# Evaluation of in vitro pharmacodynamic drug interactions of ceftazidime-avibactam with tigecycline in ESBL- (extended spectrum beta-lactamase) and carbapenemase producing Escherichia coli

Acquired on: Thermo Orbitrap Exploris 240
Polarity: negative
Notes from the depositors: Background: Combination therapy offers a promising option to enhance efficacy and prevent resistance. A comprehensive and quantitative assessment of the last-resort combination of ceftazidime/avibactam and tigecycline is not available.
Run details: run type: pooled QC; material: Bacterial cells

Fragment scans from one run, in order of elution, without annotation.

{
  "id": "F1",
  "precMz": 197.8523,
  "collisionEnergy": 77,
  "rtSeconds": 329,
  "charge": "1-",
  "m_z": [45.9935, 53.9842, 61.9884],
  "relInt": [0.05, 0.02, 1.00]
}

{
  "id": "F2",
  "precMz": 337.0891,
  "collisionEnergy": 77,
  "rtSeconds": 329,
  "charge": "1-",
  "m_z": [61.9886, 95.0448, 95.0576, 103.0604, 110.0900],
  "relInt": [1.00, 0.25, 0.29, 0.29, 0.27]
}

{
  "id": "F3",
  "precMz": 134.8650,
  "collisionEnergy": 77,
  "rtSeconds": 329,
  "m_z": [42.0823, 42.8772, 45.0868, 55.8178, 134.8656],
  "relInt": [0.02, 0.02, 0.02, 0.02, 1.00]
}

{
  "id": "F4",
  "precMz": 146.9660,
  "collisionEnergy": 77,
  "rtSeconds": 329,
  "m_z": [45.9935, 61.9884],
  "relInt": [0.04, 1.00]
}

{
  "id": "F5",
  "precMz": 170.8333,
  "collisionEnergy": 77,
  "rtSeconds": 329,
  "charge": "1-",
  "m_z": [41.5671, 60.6071, 66.3976, 67.1061, 70.6974, 84.4060, 125.0464, 170.8336],
  "relInt": [0.04, 0.05, 0.05, 0.05, 0.06, 0.05, 0.05, 1.00]
}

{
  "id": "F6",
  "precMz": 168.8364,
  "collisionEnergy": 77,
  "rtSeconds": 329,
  "m_z": [43.6820, 106.7512, 168.8367],
  "relInt": [0.05, 0.05, 1.00]
}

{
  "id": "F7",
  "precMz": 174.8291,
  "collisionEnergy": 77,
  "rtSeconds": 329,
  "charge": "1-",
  "m_z": [52.5245, 77.0089, 93.7222, 174.8280],
  "relInt": [0.18, 0.17, 0.18, 1.00]
}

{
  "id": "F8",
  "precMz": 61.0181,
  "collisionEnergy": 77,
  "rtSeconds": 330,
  "m_z": [61.0181],
  "relInt": [1.00]
}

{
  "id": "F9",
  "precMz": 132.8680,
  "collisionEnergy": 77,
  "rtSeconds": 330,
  "m_z": [42.8102, 43.4071, 45.5666, 46.7564, 59.0670, 59.3030, 59.4598, 132.8680],
  "relInt": [0.03, 0.02, 0.02, 0.02, 0.03, 0.03, 0.02, 1.00]
}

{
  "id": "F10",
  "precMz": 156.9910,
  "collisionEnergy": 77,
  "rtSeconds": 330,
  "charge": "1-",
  "m_z": [46.7775, 59.0139, 69.6470, 97.7226],
  "relInt": [0.08, 1.00, 0.07, 0.08]
}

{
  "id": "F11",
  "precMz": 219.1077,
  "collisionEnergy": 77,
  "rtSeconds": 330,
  "m_z": [48.9769, 51.5120, 59.0139, 60.7439, 77.8651, 84.7580, 95.6765, 112.7520, 137.1047, 146.3124],
  "relInt": [0.04, 0.06, 0.06, 0.05, 0.06, 0.05, 0.05, 0.05, 1.00, 0.05]
}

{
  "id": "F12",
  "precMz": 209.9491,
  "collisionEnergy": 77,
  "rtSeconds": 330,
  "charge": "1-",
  "m_z": [54.0097, 61.9884, 104.0013, 182.1527, 209.9491],
  "relInt": [0.05, 1.00, 0.04, 0.05, 0.15]
}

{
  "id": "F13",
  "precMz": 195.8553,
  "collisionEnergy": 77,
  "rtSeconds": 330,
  "m_z": [45.9934, 61.9884, 195.8554],
  "relInt": [0.02, 1.00, 0.05]
}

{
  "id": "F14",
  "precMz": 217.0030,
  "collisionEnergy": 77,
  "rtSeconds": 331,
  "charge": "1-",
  "m_z": [48.8657, 59.0139, 68.3607, 76.5813, 174.9930, 202.7124, 217.0032],
  "relInt": [0.02, 1.00, 0.02, 0.02, 0.25, 0.02, 0.07]
}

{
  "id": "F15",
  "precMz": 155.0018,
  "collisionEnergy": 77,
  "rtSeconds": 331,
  "m_z": [51.7169, 109.2414, 116.4483],
  "relInt": [1.00, 0.97, 0.94]
}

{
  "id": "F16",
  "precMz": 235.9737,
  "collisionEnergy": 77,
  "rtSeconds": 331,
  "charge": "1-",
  "m_z": [58.2882, 59.0140, 60.7875, 76.5677, 84.2425, 119.7456, 154.5035],
  "relInt": [0.07, 1.00, 0.08, 0.07, 0.08, 0.08, 0.08]
}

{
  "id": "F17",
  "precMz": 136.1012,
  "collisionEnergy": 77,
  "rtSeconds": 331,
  "m_z": [85.2573, 136.1007],
  "relInt": [0.05, 1.00]
}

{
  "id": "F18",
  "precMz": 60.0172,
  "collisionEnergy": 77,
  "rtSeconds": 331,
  "m_z": [60.0173],
  "relInt": [1.00]
}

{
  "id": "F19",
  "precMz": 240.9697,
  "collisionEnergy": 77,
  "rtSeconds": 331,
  "m_z": [59.0140, 62.0077, 68.3251, 90.4425, 90.5127],
  "relInt": [1.00, 0.10, 0.10, 0.10, 0.10]
}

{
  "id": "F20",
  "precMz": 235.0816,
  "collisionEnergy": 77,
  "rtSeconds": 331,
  "m_z": [59.0139, 120.0428, 137.1046],
  "relInt": [0.91, 0.14, 1.00]
}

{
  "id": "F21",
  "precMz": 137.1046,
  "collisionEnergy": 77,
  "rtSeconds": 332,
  "m_z": [46.0016, 88.0802, 137.1047],
  "relInt": [0.01, 0.01, 1.00]
}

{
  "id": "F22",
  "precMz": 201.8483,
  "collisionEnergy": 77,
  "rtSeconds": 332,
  "m_z": [59.0138, 60.0173, 61.9884, 64.7297, 88.2588, 95.2320, 98.6925],
  "relInt": [0.57, 0.10, 1.00, 0.06, 0.07, 0.06, 0.06]
}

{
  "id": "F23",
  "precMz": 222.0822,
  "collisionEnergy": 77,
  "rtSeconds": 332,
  "m_z": [61.9884, 123.9023, 164.0597, 170.0556],
  "relInt": [1.00, 0.33, 0.06, 0.06]
}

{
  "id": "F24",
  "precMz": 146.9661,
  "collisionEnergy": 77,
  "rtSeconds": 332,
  "m_z": [45.9936, 61.9884],
  "relInt": [0.04, 1.00]
}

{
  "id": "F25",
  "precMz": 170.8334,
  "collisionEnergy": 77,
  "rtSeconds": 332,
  "m_z": [45.9100, 59.4374, 61.1420, 64.8590, 75.8427, 161.7314, 170.8336],
  "relInt": [0.06, 0.06, 0.05, 0.06, 0.06, 0.06, 1.00]
}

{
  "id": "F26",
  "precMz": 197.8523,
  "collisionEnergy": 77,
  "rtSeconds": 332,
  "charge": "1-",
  "m_z": [45.9936, 61.9884, 197.8525],
  "relInt": [0.05, 1.00, 0.03]
}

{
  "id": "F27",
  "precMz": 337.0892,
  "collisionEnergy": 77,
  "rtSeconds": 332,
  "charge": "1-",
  "m_z": [52.9822, 61.0819, 61.9885, 174.2137],
  "relInt": [0.30, 0.31, 1.00, 0.30]
}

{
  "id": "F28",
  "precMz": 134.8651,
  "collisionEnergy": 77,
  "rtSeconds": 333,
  "m_z": [49.8618, 50.4343, 72.5388, 93.0506, 134.8655],
  "relInt": [0.02, 0.02, 0.02, 0.02, 1.00]
}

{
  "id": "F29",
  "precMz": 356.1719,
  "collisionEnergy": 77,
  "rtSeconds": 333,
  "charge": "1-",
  "m_z": [50.2102, 70.1730, 74.9991, 84.3657, 96.8925],
  "relInt": [0.75, 1.00, 0.86, 0.85, 0.82]
}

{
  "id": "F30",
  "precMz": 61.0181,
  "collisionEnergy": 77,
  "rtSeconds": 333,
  "m_z": [61.0181],
  "relInt": [1.00]
}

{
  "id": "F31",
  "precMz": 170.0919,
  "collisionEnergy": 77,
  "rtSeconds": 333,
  "m_z": [72.0092, 97.0754, 109.0759, 153.0654, 170.0920],
  "relInt": [0.44, 0.05, 0.12, 1.00, 0.56]
}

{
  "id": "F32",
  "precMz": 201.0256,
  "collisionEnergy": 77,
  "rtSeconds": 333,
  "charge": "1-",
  "m_z": [59.0139, 61.9886, 157.0360, 201.0271],
  "relInt": [1.00, 0.05, 0.07, 0.04]
}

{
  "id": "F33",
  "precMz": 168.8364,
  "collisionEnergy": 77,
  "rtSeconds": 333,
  "m_z": [78.5219, 92.2993, 115.6037, 164.4721, 168.8363],
  "relInt": [0.07, 0.07, 0.06, 0.07, 1.00]
}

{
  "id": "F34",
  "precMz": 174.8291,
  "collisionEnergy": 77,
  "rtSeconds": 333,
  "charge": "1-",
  "m_z": [44.6861, 47.6452, 51.3917, 55.5890, 65.4622, 106.0211, 109.0350, 174.8286],
  "relInt": [0.12, 0.12, 0.12, 0.11, 0.11, 0.11, 0.12, 1.00]
}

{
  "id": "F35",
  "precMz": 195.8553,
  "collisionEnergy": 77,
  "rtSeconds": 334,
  "m_z": [61.9884, 195.8557],
  "relInt": [1.00, 0.04]
}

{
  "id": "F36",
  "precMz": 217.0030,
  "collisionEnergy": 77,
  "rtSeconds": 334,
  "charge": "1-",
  "m_z": [53.0567, 59.0139, 174.9925, 217.0038],
  "relInt": [0.02, 1.00, 0.30, 0.10]
}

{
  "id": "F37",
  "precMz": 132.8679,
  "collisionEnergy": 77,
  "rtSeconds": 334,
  "m_z": [41.7319, 43.0638, 45.6945, 46.3293, 47.0883, 69.2007, 71.7171, 116.1852, 132.8681],
  "relInt": [0.02, 0.02, 0.02, 0.02, 0.02, 0.02, 0.03, 0.03, 1.00]
}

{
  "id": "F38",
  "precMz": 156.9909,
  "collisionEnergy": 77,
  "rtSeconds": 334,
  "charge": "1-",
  "m_z": [51.9059, 59.0139, 96.1041],
  "relInt": [0.07, 1.00, 0.08]
}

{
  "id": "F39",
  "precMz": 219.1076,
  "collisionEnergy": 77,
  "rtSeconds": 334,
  "m_z": [59.0139, 72.4033, 100.3766, 108.0817, 137.1047],
  "relInt": [0.08, 0.04, 0.04, 0.03, 1.00]
}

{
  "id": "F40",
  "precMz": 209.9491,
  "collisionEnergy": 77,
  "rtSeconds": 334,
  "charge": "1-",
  "m_z": [60.7464, 61.9884, 62.4957, 62.4998, 70.2663, 203.8914, 209.9490],
  "relInt": [0.05, 1.00, 0.04, 0.05, 0.05, 0.05, 0.12]
}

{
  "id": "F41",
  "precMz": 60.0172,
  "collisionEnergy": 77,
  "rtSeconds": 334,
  "m_z": [60.0173],
  "relInt": [1.00]
}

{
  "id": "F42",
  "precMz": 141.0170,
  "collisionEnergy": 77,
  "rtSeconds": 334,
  "m_z": [59.0139],
  "relInt": [1.00]
}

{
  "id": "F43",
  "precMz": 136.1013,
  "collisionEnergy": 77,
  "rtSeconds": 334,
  "m_z": [56.7582, 59.2775, 59.5143, 72.7230, 84.5653, 87.4425, 136.1007],
  "relInt": [0.03, 0.03, 0.03, 0.03, 0.03, 0.03, 1.00]
}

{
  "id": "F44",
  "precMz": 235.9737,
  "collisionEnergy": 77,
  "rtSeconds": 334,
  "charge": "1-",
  "m_z": [59.0139, 72.9962, 146.1429, 177.0918],
  "relInt": [1.00, 0.08, 0.09, 0.10]
}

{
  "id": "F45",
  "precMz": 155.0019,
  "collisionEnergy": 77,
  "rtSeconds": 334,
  "m_z": [44.9222, 51.2156, 55.2275, 57.2010, 61.2878, 89.7290, 90.3300, 111.0203, 124.6825, 150.6135],
  "relInt": [0.32, 0.35, 0.32, 0.34, 0.34, 0.29, 0.31, 1.00, 0.36, 0.31]
}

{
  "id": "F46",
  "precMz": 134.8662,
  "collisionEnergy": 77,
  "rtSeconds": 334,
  "m_z": [45.6716, 48.5073, 56.2040, 59.8343, 86.0619, 95.3850, 134.8655],
  "relInt": [0.03, 0.03, 0.03, 0.02, 0.03, 0.03, 1.00]
}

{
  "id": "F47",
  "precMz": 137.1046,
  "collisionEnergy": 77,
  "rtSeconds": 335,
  "m_z": [46.0015, 137.1047],
  "relInt": [0.01, 1.00]
}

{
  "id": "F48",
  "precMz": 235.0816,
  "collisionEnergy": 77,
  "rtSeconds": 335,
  "m_z": [57.3154, 59.0138, 87.7128, 132.3999, 137.1043],
  "relInt": [0.10, 0.66, 0.11, 0.09, 1.00]
}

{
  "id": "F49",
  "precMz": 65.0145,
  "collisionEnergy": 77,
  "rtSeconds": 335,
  "m_z": [49.4461, 65.0146],
  "relInt": [0.04, 1.00]
}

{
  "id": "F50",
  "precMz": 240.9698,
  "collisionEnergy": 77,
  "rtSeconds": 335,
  "m_z": [59.0139, 209.9420, 219.9925],
  "relInt": [1.00, 0.10, 0.10]
}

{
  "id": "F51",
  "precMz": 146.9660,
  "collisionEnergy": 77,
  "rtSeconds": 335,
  "m_z": [45.9935, 61.9884],
  "relInt": [0.03, 1.00]
}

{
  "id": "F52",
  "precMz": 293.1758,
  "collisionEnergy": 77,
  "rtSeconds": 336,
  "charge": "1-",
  "m_z": [71.0140, 83.0271, 99.1005, 101.9009, 192.1163, 193.1597, 220.1471, 220.1718, 221.1544, 224.8326, 236.1059, 249.1809],
  "relInt": [0.05, 0.05, 0.05, 0.05, 0.07, 0.06, 0.59, 0.06, 1.00, 0.04, 0.58, 0.04]
}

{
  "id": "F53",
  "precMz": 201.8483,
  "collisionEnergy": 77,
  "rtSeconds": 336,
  "m_z": [54.0807, 59.0138, 61.9884, 102.9438, 164.9591],
  "relInt": [0.05, 0.44, 1.00, 0.06, 0.05]
}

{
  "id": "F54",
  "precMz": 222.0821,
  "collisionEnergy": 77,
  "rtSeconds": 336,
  "m_z": [61.9885, 63.0204, 117.0071, 123.9021],
  "relInt": [1.00, 0.06, 0.05, 0.29]
}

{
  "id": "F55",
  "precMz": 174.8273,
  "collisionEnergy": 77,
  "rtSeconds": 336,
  "m_z": [40.7309, 52.8482, 59.2850, 106.1853, 174.8287],
  "relInt": [0.12, 0.14, 0.12, 0.13, 1.00]
}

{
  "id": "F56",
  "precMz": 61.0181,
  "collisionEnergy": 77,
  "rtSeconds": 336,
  "m_z": [61.0181],
  "relInt": [1.00]
}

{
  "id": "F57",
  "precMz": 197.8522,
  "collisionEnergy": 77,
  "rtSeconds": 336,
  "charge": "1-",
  "m_z": [45.9935, 61.9885, 197.8531],
  "relInt": [0.04, 1.00, 0.02]
}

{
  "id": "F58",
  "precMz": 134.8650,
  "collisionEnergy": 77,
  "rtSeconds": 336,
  "m_z": [40.8589, 41.3318, 42.2027, 47.8236, 73.4163, 98.2932, 119.1025, 134.8656],
  "relInt": [0.02, 0.03, 0.02, 0.02, 0.02, 0.02, 0.02, 1.00]
}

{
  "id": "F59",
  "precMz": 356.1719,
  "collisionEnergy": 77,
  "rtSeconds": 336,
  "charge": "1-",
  "m_z": [51.7201, 53.4105, 103.3210, 167.8818, 204.7717, 219.3506, 331.8512],
  "relInt": [0.90, 0.87, 0.96, 1.00, 0.93, 0.90, 0.89]
}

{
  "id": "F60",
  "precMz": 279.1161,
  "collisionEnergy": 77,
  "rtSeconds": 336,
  "m_z": [67.7779, 115.5031, 137.1048, 183.4618, 237.1055, 279.1168],
  "relInt": [0.13, 0.13, 1.00, 0.13, 0.16, 0.14]
}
